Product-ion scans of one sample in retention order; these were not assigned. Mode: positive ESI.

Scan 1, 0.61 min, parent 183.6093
110.0710 <1.00>
93.0449 <0.21>
83.0616 <0.10>
86.0964 <0.07>
111.0734 <0.07>
81.0463 <0.05>
70.0662 <0.04>

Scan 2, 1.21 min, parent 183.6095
110.0709 <1.00>
93.0453 <0.19>
86.0983 <0.12>
83.0608 <0.11>
111.0731 <0.05>
102.9986 <0.05>
70.0678 <0.04>
145.0064 <0.04>

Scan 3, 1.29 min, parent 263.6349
110.0714 <1.00>
145.0081 <0.32>
163.0169 <0.16>
86.0968 <0.16>
146.0600 <0.13>
84.0460 <0.13>
188.0710 <0.13>
227.1141 <0.12>
70.0664 <0.11>
253.1300 <0.07>
137.0814 <0.06>
101.0085 <0.06>
156.0762 <0.06>
143.0747 <0.05>

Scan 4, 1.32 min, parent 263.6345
110.0710 <1.00>
84.0441 <0.19>
163.0201 <0.19>
145.0081 <0.17>
227.1127 <0.14>
86.0981 <0.13>
111.0752 <0.12>
146.0594 <0.10>
144.0828 <0.09>
102.9673 <0.08>
188.0718 <0.07>
209.1051 <0.07>
223.1550 <0.07>
235.1185 <0.06>

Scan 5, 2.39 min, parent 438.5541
110.0712 <1.00>
377.6667 <0.77>
70.0665 <0.67>
217.1189 <0.61>
101.0709 <0.52>
363.1786 <0.51>
84.0458 <0.51>
392.1556 <0.44>
266.1237 <0.41>
183.1487 <0.40>
322.1539 <0.37>
280.1411 <0.34>
199.1059 <0.31>
378.1683 <0.31>

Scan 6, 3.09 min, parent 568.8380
230.1122 <1.00>
226.1183 <0.21>
468.2462 <0.19>
213.0867 <0.14>
231.1149 <0.12>
70.0660 <0.12>
339.2032 <0.11>
129.1021 <0.06>
243.1332 <0.06>
469.2465 <0.04>

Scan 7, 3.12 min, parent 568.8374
230.1124 <1.00>
468.2447 <0.23>
226.1177 <0.23>
339.2026 <0.15>
213.0853 <0.15>
231.1162 <0.13>
70.0664 <0.10>
129.1018 <0.09>
133.0605 <0.07>
243.1346 <0.06>
86.0972 <0.05>
198.1225 <0.05>
469.2496 <0.05>

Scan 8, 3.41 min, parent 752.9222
215.1382 <1.00>
340.1618 <0.31>
653.3610 <0.30>
453.2451 <0.23>
226.1178 <0.23>
638.3511 <0.18>
216.1410 <0.14>
751.3642 <0.13>
344.1807 <0.12>
263.1385 <0.10>
489.2335 <0.10>
316.1854 <0.10>
636.3441 <0.09>
230.1132 <0.09>

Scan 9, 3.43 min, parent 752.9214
215.1378 <1.00>
340.1613 <0.33>
453.2466 <0.25>
226.1182 <0.23>
653.3625 <0.23>
638.3511 <0.19>
316.1869 <0.13>
635.3534 <0.12>
216.1420 <0.11>
70.0661 <0.10>
654.3677 <0.09>
636.3408 <0.09>
173.1283 <0.08>
620.3414 <0.08>

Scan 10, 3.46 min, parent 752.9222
215.1386 <1.00>
340.1621 <0.24>
653.3624 <0.22>
226.1178 <0.22>
453.2462 <0.20>
638.3527 <0.18>
70.0658 <0.09>
654.3674 <0.08>
316.1874 <0.08>
230.1137 <0.08>
636.3450 <0.08>
216.1416 <0.07>
639.3568 <0.07>
635.3544 <0.07>

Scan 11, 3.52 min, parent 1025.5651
1025.5657 <1.00>
827.4285 <0.94>
828.4321 <0.42>
781.4609 <0.41>
583.3245 <0.29>
782.4644 <0.18>
829.4371 <0.10>
455.2671 <0.10>
584.3279 <0.08>
653.4039 <0.08>
373.1722 <0.07>
342.1807 <0.07>
682.3900 <0.05>
245.1128 <0.05>

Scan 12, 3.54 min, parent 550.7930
230.1127 <1.00>
337.2228 <0.32>
183.1485 <0.29>
229.1536 <0.29>
155.0811 <0.26>
136.0753 <0.25>
365.2185 <0.22>
217.1330 <0.20>
70.0658 <0.19>
235.1438 <0.18>
211.1440 <0.17>
213.0862 <0.14>
245.1276 <0.14>
252.1341 <0.13>

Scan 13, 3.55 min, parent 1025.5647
1025.5653 <1.00>
827.4292 <0.99>
828.4329 <0.47>
781.4606 <0.40>
583.3260 <0.32>
782.4644 <0.21>
584.3272 <0.12>
829.4365 <0.12>
455.2650 <0.11>
653.4025 <0.09>
245.1136 <0.07>
682.3928 <0.06>
342.1814 <0.06>
373.1717 <0.06>

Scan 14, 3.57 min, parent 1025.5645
1025.5653 <1.00>
827.4291 <0.92>
828.4335 <0.43>
781.4609 <0.40>
583.3252 <0.29>
782.4653 <0.17>
829.4354 <0.13>
682.3934 <0.10>
455.2649 <0.10>
653.4020 <0.10>
584.3265 <0.09>
342.1828 <0.08>
245.1136 <0.06>
373.1738 <0.06>

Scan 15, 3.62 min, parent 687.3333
229.1536 <1.00>
217.0806 <0.28>
212.1026 <0.22>
440.2502 <0.17>
534.2209 <0.13>
70.0657 <0.13>
197.1270 <0.12>
230.1578 <0.09>
312.1922 <0.09>
288.1168 <0.08>
167.0804 <0.08>
185.0910 <0.07>
183.1485 <0.07>
647.3039 <0.06>

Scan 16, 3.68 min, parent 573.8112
474.7436 <1.00>
475.2463 <0.59>
171.1484 <0.34>
70.0665 <0.22>
229.1536 <0.21>
263.1380 <0.20>
426.2173 <0.19>
426.7212 <0.17>
475.7494 <0.14>
116.0725 <0.12>
425.2118 <0.11>
72.0813 <0.11>
211.1433 <0.09>
199.1427 <0.09>

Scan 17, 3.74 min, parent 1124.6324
1124.6323 <1.00>
926.4977 <0.86>
927.5010 <0.44>
781.4612 <0.39>
583.3243 <0.27>
782.4653 <0.19>
344.1818 <0.12>
928.5062 <0.12>
472.2414 <0.11>
455.2671 <0.09>
584.3280 <0.09>
342.1819 <0.07>
653.4017 <0.07>
783.4675 <0.05>

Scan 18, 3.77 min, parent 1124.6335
1124.6316 <1.00>
926.4975 <0.75>
781.4604 <0.43>
927.5004 <0.41>
583.3246 <0.23>
782.4647 <0.18>
928.5026 <0.12>
472.2383 <0.10>
584.3264 <0.10>
344.1816 <0.08>
342.1791 <0.07>
455.2650 <0.06>
783.4625 <0.05>
653.4010 <0.05>

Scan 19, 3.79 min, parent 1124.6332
1124.6305 <1.00>
926.4984 <0.73>
781.4601 <0.46>
927.5011 <0.38>
583.3244 <0.27>
782.4636 <0.22>
928.5026 <0.12>
584.3293 <0.09>
653.4060 <0.09>
342.1794 <0.08>
344.1816 <0.08>
455.2668 <0.07>
472.2419 <0.06>
472.2904 <0.05>

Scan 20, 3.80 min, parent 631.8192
230.1128 <1.00>
155.0826 <0.17>
229.1541 <0.17>
183.1489 <0.15>
231.1152 <0.15>
609.3405 <0.15>
337.2232 <0.15>
213.0863 <0.14>
365.2180 <0.14>
217.1339 <0.11>
70.0652 <0.09>
399.2038 <0.08>
252.1340 <0.07>
127.0857 <0.07>

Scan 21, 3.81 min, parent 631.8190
230.1126 <1.00>
337.2242 <0.23>
70.0662 <0.20>
365.2180 <0.14>
183.1485 <0.13>
245.1268 <0.12>
231.1158 <0.12>
217.1327 <0.12>
155.0830 <0.10>
305.1501 <0.09>
399.2017 <0.09>
277.1531 <0.08>
609.3394 <0.08>
213.0848 <0.07>

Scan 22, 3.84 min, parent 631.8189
230.1124 <1.00>
337.2237 <0.22>
365.2189 <0.21>
183.1488 <0.19>
155.0808 <0.16>
213.0861 <0.14>
231.1151 <0.12>
70.0657 <0.11>
245.1269 <0.11>
217.1317 <0.10>
338.2260 <0.08>
609.3386 <0.08>
305.1486 <0.08>
252.1344 <0.07>

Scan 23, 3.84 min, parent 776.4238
245.1116 <1.00>
230.1129 <0.28>
725.4191 <0.20>
583.3259 <0.19>
246.1169 <0.14>
197.1284 <0.13>
707.4086 <0.13>
331.1615 <0.13>
296.1985 <0.12>
342.1832 <0.12>
455.2620 <0.12>
584.3279 <0.11>
626.3515 <0.11>
355.1606 <0.10>

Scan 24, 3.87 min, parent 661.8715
245.1125 <1.00>
70.0665 <0.27>
342.1798 <0.21>
197.1284 <0.20>
298.1748 <0.20>
496.3174 <0.20>
584.3265 <0.20>
583.3248 <0.17>
246.1158 <0.16>
455.2654 <0.16>
199.1089 <0.15>
397.2458 <0.15>
297.1904 <0.13>
101.0721 <0.12>

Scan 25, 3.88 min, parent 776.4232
245.1132 <1.00>
583.3263 <0.31>
230.1115 <0.19>
725.4238 <0.18>
584.3250 <0.18>
70.0655 <0.16>
229.1545 <0.16>
296.1961 <0.15>
331.1591 <0.13>
215.1399 <0.12>
169.1354 <0.12>
455.2684 <0.11>
244.1278 <0.11>
183.1476 <0.10>

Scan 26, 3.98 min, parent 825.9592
344.1819 <1.00>
725.4206 <0.63>
583.3270 <0.60>
227.1017 <0.55>
230.1121 <0.40>
296.1947 <0.35>
584.3307 <0.31>
229.1167 <0.30>
707.4131 <0.29>
626.3482 <0.28>
199.1071 <0.28>
496.3177 <0.28>
197.1282 <0.27>
395.2657 <0.24>

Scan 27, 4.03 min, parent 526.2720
229.1546 <1.00>
70.0659 <0.45>
305.1479 <0.32>
217.1330 <0.30>
230.1579 <0.27>
245.1266 <0.27>
277.1538 <0.25>
399.2069 <0.20>
120.0822 <0.20>
383.2288 <0.19>
155.0815 <0.19>
136.0770 <0.16>
114.0943 <0.14>
361.1769 <0.12>

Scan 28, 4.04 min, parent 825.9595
344.1802 <1.00>
725.4182 <0.55>
227.1030 <0.47>
583.3240 <0.42>
230.1159 <0.37>
331.1618 <0.32>
199.1074 <0.30>
726.4307 <0.28>
584.3318 <0.27>
296.2003 <0.26>
244.1301 <0.25>
229.1546 <0.25>
229.1165 <0.24>
496.3186 <0.21>

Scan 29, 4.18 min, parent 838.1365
245.1128 <1.00>
583.3242 <0.35>
340.1620 <0.20>
828.4352 <0.19>
653.3656 <0.16>
453.2477 <0.16>
827.4276 <0.16>
555.3303 <0.15>
342.1806 <0.14>
70.0654 <0.13>
229.1539 <0.11>
355.1622 <0.11>
584.3293 <0.11>
296.1996 <0.10>

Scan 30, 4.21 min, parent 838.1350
245.1127 <1.00>
583.3257 <0.22>
246.1137 <0.15>
653.3591 <0.12>
226.1198 <0.08>
342.1810 <0.08>
344.1799 <0.08>
827.4352 <0.08>
584.3288 <0.07>
760.4318 <0.06>
638.3500 <0.06>
828.4321 <0.06>
453.2397 <0.06>
201.1241 <0.05>

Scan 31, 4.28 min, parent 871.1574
344.1805 <1.00>
583.3257 <0.46>
227.1035 <0.37>
653.3644 <0.33>
584.3296 <0.22>
340.1649 <0.19>
226.1162 <0.16>
555.3276 <0.15>
345.1841 <0.15>
635.3480 <0.14>
638.3533 <0.14>
247.1297 <0.13>
453.2455 <0.13>
455.2727 <0.12>

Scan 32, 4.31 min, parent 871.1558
344.1821 <1.00>
583.3234 <0.35>
653.3633 <0.22>
584.3286 <0.18>
638.3489 <0.16>
226.1163 <0.16>
453.2469 <0.15>
345.1875 <0.12>
342.1784 <0.12>
654.3641 <0.12>
296.1984 <0.12>
199.1057 <0.12>
227.1034 <0.10>
682.3959 <0.10>

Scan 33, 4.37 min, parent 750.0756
245.1120 <1.00>
455.2568 <0.24>
409.2470 <0.18>
583.3296 <0.18>
296.1984 <0.17>
263.1384 <0.15>
584.3267 <0.15>
342.1844 <0.14>
246.1171 <0.14>
472.2997 <0.13>
427.2665 <0.12>
211.1477 <0.11>
200.1405 <0.11>
118.0841 <0.11>

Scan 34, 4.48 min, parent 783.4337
344.1806 <1.00>
583.3289 <0.45>
345.1867 <0.38>
197.1287 <0.38>
342.1794 <0.36>
227.1006 <0.33>
199.1101 <0.24>
638.3484 <0.20>
326.1679 <0.20>
120.0801 <0.19>
242.1525 <0.18>
584.3326 <0.16>
455.2668 <0.16>
454.2489 <0.16>

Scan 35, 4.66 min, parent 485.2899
412.2838 <1.00>
337.2520 <0.54>
413.2856 <0.29>
319.2424 <0.17>
227.1419 <0.14>
158.0795 <0.13>
209.1312 <0.13>
430.2953 <0.13>
338.2566 <0.12>
470.2886 <0.11>
213.1625 <0.10>
227.1798 <0.10>
199.1468 <0.08>
414.2881 <0.07>

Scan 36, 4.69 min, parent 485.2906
412.2845 <1.00>
337.2530 <0.48>
413.2873 <0.35>
319.2411 <0.28>
227.1422 <0.18>
430.2954 <0.18>
338.2557 <0.17>
158.0808 <0.14>
470.2898 <0.14>
209.1317 <0.14>
213.1626 <0.13>
185.1319 <0.10>
431.2996 <0.09>
320.2466 <0.07>

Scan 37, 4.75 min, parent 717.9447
504.2628 <1.00>
412.2849 <0.61>
430.2972 <0.35>
337.2536 <0.29>
505.2682 <0.28>
431.3025 <0.23>
488.2955 <0.18>
506.2689 <0.12>
227.1470 <0.11>
485.2874 <0.10>
413.2895 <0.09>
229.1535 <0.09>
319.2395 <0.08>
466.3181 <0.08>

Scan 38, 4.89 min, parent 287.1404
268.0967 <1.00>
269.0993 <0.19>
212.1065 <0.19>
175.0155 <0.16>
184.1111 <0.16>
147.1145 <0.09>
139.0749 <0.04>

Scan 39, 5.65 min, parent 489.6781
333.1115 <1.00>
342.1172 <0.60>
319.0967 <0.37>
328.1016 <0.35>
268.0963 <0.24>
314.0862 <0.17>
489.6794 <0.12>
305.0805 <0.10>
334.1150 <0.10>
280.0648 <0.07>
269.0998 <0.06>
329.1081 <0.06>
320.0998 <0.05>
343.1178 <0.05>

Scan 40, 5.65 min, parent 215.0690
142.9528 <1.00>
184.1093 <0.64>
212.1063 <0.56>
69.0710 <0.31>
146.0444 <0.31>
149.9630 <0.31>
134.0163 <0.30>
141.9545 <0.25>
131.0297 <0.23>
107.0476 <0.23>
207.0002 <0.22>
84.9600 <0.22>
155.9755 <0.21>
189.1160 <0.21>

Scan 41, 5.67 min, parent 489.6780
333.1112 <1.00>
342.1171 <0.70>
319.0967 <0.28>
268.0957 <0.27>
328.1011 <0.25>
305.0808 <0.15>
314.0856 <0.13>
489.6797 <0.11>
334.1138 <0.09>
343.1194 <0.07>
370.0967 <0.05>
280.0651 <0.04>
269.0992 <0.04>

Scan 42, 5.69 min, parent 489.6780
342.1176 <1.00>
333.1109 <0.86>
319.0963 <0.61>
268.0970 <0.30>
328.1009 <0.27>
314.0895 <0.19>
280.0648 <0.15>
305.0800 <0.15>
489.6764 <0.14>
334.1173 <0.10>
343.1204 <0.10>
370.0971 <0.07>
388.1050 <0.07>
316.0853 <0.07>

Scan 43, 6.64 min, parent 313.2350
313.2341 <1.00>
210.0780 <0.11>
109.0718 <0.07>
176.9849 <0.07>
221.1479 <0.07>
212.1004 <0.07>
209.1209 <0.07>
226.1580 <0.07>
240.0986 <0.06>
123.1189 <0.05>
186.0432 <0.05>
211.9722 <0.05>
187.1509 <0.05>

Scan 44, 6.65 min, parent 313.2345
313.2349 <1.00>
210.0768 <0.13>
268.2680 <0.08>
268.0976 <0.08>
83.0493 <0.06>
211.0924 <0.05>
159.1152 <0.05>
145.1020 <0.05>
165.0861 <0.05>
269.0955 <0.05>
195.1406 <0.05>
187.2240 <0.04>
253.1415 <0.04>
195.1184 <0.04>

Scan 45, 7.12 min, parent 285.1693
121.0135 <1.00>
137.0084 <0.53>
122.0139 <0.26>
153.0021 <0.21>
203.0909 <0.15>
118.9973 <0.14>
186.0555 <0.08>
152.0554 <0.07>
106.9954 <0.05>
89.0610 <0.05>
104.9825 <0.05>
219.0904 <0.05>
259.0449 <0.05>
152.9624 <0.05>

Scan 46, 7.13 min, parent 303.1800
121.0134 <1.00>
137.0080 <0.33>
203.0920 <0.22>
122.0130 <0.11>
153.0049 <0.09>
221.1020 <0.08>
118.9992 <0.06>
138.0071 <0.06>
219.0857 <0.05>
285.1711 <0.05>
155.0183 <0.05>
120.0028 <0.04>
123.0121 <0.04>

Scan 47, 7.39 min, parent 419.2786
419.2765 <1.00>
210.0795 <0.22>
122.0819 <0.07>
245.0875 <0.06>
139.9827 <0.05>
197.0785 <0.05>
101.0599 <0.05>
146.9808 <0.04>
147.1175 <0.04>
255.0439 <0.04>
307.0950 <0.04>
307.0542 <0.04>
374.2416 <0.04>
131.0928 <0.04>

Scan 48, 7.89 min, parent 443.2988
443.2979 <1.00>
109.0670 <0.04>
272.0507 <0.04>
289.1349 <0.04>
319.1715 <0.04>
209.0736 <0.04>
115.0758 <0.03>
215.1055 <0.03>
133.0850 <0.03>
327.2432 <0.03>
421.1034 <0.03>
159.0818 <0.03>
139.0752 <0.03>
243.0330 <0.03>

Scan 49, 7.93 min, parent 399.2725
399.2703 <1.00>
227.8307 <0.09>
312.2978 <0.09>
69.0709 <0.08>
116.0714 <0.07>
179.1364 <0.07>
296.2939 <0.07>
121.1029 <0.06>
271.9340 <0.06>
165.1592 <0.06>
221.0830 <0.06>
155.0724 <0.06>
191.1415 <0.06>
197.0765 <0.06>

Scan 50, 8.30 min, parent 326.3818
326.3792 <1.00>
175.0171 <0.13>
186.2204 <0.12>
210.0852 <0.10>
223.9806 <0.08>
127.0808 <0.07>
121.0111 <0.07>
145.0511 <0.06>
245.0199 <0.05>
221.1577 <0.05>
127.0418 <0.05>
203.0964 <0.05>
279.0257 <0.05>
104.9923 <0.04>

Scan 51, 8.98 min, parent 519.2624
519.2611 <1.00>
232.0654 <0.04>
517.3513 <0.04>
123.0423 <0.04>
229.1229 <0.04>
194.0754 <0.04>
153.0929 <0.03>
311.1443 <0.03>
365.1816 <0.03>
159.0676 <0.03>
206.1287 <0.03>
252.1209 <0.03>
446.2464 <0.03>
307.1121 <0.03>

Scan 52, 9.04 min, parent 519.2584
519.2618 <1.00>
137.0616 <0.08>
517.3693 <0.06>
160.0326 <0.05>
462.2308 <0.04>
417.2188 <0.04>
181.0823 <0.04>
137.0366 <0.04>
273.1163 <0.04>
129.0533 <0.03>
310.0150 <0.03>
461.3548 <0.03>
265.2768 <0.03>
136.0581 <0.03>

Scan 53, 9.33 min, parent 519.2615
519.2604 <1.00>
184.8900 <0.05>
232.0607 <0.05>
363.1702 <0.04>
159.0659 <0.03>
162.9157 <0.03>
517.3901 <0.03>
463.1979 <0.03>
308.1115 <0.03>
479.2636 <0.03>
420.2282 <0.02>
463.3006 <0.02>
179.1066 <0.02>
228.0732 <0.02>

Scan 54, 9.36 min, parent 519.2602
519.2610 <1.00>
210.0787 <0.07>
517.4321 <0.07>
189.0923 <0.03>
182.0771 <0.03>
226.1586 <0.03>
201.1638 <0.03>
391.3160 <0.03>
414.2915 <0.02>
251.1690 <0.02>
364.1858 <0.02>
479.2719 <0.02>
517.3687 <0.02>
155.0703 <0.02>

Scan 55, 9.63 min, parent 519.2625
519.2612 <1.00>
307.1128 <0.03>
232.0633 <0.02>
364.1772 <0.02>
420.2422 <0.02>
363.1751 <0.02>
517.4185 <0.02>
517.3599 <0.02>
218.0872 <0.01>
239.1242 <0.01>
254.0421 <0.01>
298.3516 <0.01>
245.1035 <0.01>
377.0608 <0.01>

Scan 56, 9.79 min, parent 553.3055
553.3051 <1.00>
551.6338 <0.52>
550.6326 <0.07>
307.1075 <0.06>
251.0448 <0.06>
421.2265 <0.05>
210.0806 <0.05>
419.2395 <0.04>
341.2314 <0.04>
363.1704 <0.03>
498.2863 <0.03>
551.7390 <0.03>
497.2721 <0.03>
511.2903 <0.03>

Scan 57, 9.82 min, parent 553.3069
553.3046 <1.00>
551.6345 <0.21>
550.6285 <0.09>
87.0460 <0.03>
419.2398 <0.03>
510.2814 <0.03>
551.3934 <0.02>
363.1711 <0.02>
299.3500 <0.02>
307.1103 <0.02>
413.2686 <0.01>
477.3364 <0.01>
163.0720 <0.01>
199.0904 <0.01>

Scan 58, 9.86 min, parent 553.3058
551.6321 <1.00>
553.3048 <0.51>
550.6299 <0.23>
551.3522 <0.18>
363.1726 <0.16>
413.2702 <0.13>
366.1919 <0.10>
232.0644 <0.09>
298.3486 <0.08>
267.1265 <0.08>
413.2279 <0.08>
179.1024 <0.07>
301.1408 <0.07>
307.1119 <0.07>

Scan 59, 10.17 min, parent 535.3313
363.1714 <1.00>
307.1083 <0.46>
497.2788 <0.43>
419.2347 <0.37>
364.1752 <0.24>
251.0456 <0.20>
475.2946 <0.11>
420.2380 <0.10>
308.1131 <0.09>
282.2784 <0.08>
498.2781 <0.08>
441.2179 <0.07>
365.1777 <0.05>

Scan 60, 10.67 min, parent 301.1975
301.1983 <1.00>
166.0841 <0.06>
139.0769 <0.06>
255.1494 <0.06>
183.1045 <0.05>
165.1249 <0.05>
202.0848 <0.05>
258.2421 <0.05>
159.1175 <0.05>

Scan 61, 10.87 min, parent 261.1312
175.0617 <1.00>
261.1301 <0.31>
147.0689 <0.21>
188.0696 <0.18>
136.0765 <0.16>
131.0729 <0.14>

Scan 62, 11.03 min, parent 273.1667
273.1671 <1.00>
137.0954 <0.05>
135.1152 <0.05>

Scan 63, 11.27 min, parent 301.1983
301.1960 <1.00>
107.0604 <0.06>
127.1107 <0.06>
157.0823 <0.06>
159.1173 <0.05>
242.1323 <0.05>
117.0673 <0.05>

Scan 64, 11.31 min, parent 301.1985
301.1977 <1.00>
117.0716 <0.11>
159.1160 <0.10>
164.1390 <0.06>
255.1538 <0.06>
144.0685 <0.06>
113.0600 <0.05>
157.0804 <0.05>
299.1816 <0.05>
137.1324 <0.05>

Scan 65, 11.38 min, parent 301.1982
301.1985 <1.00>
161.0938 <0.06>
242.1871 <0.05>

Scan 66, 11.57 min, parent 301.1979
301.1962 <1.00>
255.1559 <0.16>
205.0908 <0.05>
153.0692 <0.05>
240.2304 <0.05>
158.0887 <0.05>
97.0659 <0.04>
215.1217 <0.04>
157.1320 <0.04>

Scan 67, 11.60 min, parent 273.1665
273.1674 <1.00>
144.9901 <0.13>
100.1124 <0.10>
232.0607 <0.09>
159.0753 <0.07>
151.1105 <0.07>
111.0437 <0.06>
239.1459 <0.05>

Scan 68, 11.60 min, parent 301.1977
301.1978 <1.00>
117.0705 <0.12>
122.1029 <0.07>
127.0736 <0.06>
256.1591 <0.06>
299.1053 <0.06>
240.1646 <0.06>
159.1174 <0.05>

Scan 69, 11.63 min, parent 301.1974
301.1972 <1.00>
117.0708 <0.08>
137.0975 <0.07>
150.0669 <0.07>
146.0957 <0.06>
299.2222 <0.06>
132.9830 <0.06>
187.2263 <0.05>
186.1209 <0.05>
91.0538 <0.05>
256.1561 <0.05>
255.1594 <0.05>

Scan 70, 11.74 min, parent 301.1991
301.1967 <1.00>
255.1554 <0.09>
215.1204 <0.09>
261.1363 <0.07>
181.0989 <0.06>
117.0706 <0.06>

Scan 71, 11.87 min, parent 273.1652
273.1665 <1.00>
232.0607 <0.19>
135.1026 <0.04>
148.0834 <0.04>
159.0298 <0.04>

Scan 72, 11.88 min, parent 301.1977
301.1984 <1.00>
240.2265 <0.10>
203.0797 <0.06>
246.0653 <0.05>
255.1621 <0.05>
171.0601 <0.04>
111.1184 <0.04>
242.1280 <0.04>

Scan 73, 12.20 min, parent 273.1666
273.1672 <1.00>
232.0590 <0.10>
250.0827 <0.09>
103.0510 <0.08>
231.1361 <0.06>

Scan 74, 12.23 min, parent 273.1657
273.1672 <1.00>
232.0592 <0.30>
144.9926 <0.14>
113.0618 <0.06>
215.1285 <0.05>
233.0672 <0.05>

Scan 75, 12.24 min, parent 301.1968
301.1981 <1.00>
159.1155 <0.06>
123.0422 <0.06>
255.1623 <0.06>
183.0449 <0.05>

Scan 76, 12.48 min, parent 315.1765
315.1765 <1.00>
232.0584 <0.18>
255.1578 <0.16>
313.2451 <0.10>
127.1321 <0.08>
81.0288 <0.06>
313.3557 <0.06>
272.9704 <0.06>

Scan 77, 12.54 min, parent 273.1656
232.0597 <1.00>
273.1660 <0.62>
144.9906 <0.14>
233.0671 <0.08>
172.0719 <0.08>
191.0263 <0.07>
234.0564 <0.05>
201.1077 <0.04>
188.0757 <0.04>

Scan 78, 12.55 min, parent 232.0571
232.0585 <1.00>
144.9911 <0.44>
100.0784 <0.10>
145.0531 <0.08>
73.0308 <0.05>
203.1270 <0.04>
147.0928 <0.04>
150.0712 <0.04>
128.1021 <0.04>
161.0660 <0.04>

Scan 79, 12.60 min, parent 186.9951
104.9929 <1.00>
130.1609 <0.11>
105.9969 <0.11>
104.0111 <0.07>
144.0280 <0.05>

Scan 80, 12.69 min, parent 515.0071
186.9945 <1.00>
104.9924 <0.58>
268.9978 <0.46>
187.9976 <0.05>

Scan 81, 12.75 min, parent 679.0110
268.9966 <1.00>
186.9934 <0.45>
433.0028 <0.14>
104.9912 <0.10>
270.0003 <0.06>

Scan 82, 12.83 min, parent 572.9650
186.9942 <1.00>
244.9528 <0.68>
104.9919 <0.45>
268.9970 <0.41>
162.9491 <0.14>
80.9489 <0.13>
331.0105 <0.10>
164.0293 <0.09>
162.0518 <0.09>
246.9508 <0.08>
82.9503 <0.07>
228.9839 <0.07>
134.0153 <0.06>
328.0331 <0.06>

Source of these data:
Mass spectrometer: impact
Study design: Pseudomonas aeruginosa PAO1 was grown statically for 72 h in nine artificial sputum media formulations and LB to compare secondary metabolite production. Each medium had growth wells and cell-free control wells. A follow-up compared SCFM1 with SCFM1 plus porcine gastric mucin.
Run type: medium control
Setting: static 24-well plate, 37 C
Time: 72 h
Medium: LB
Dataset: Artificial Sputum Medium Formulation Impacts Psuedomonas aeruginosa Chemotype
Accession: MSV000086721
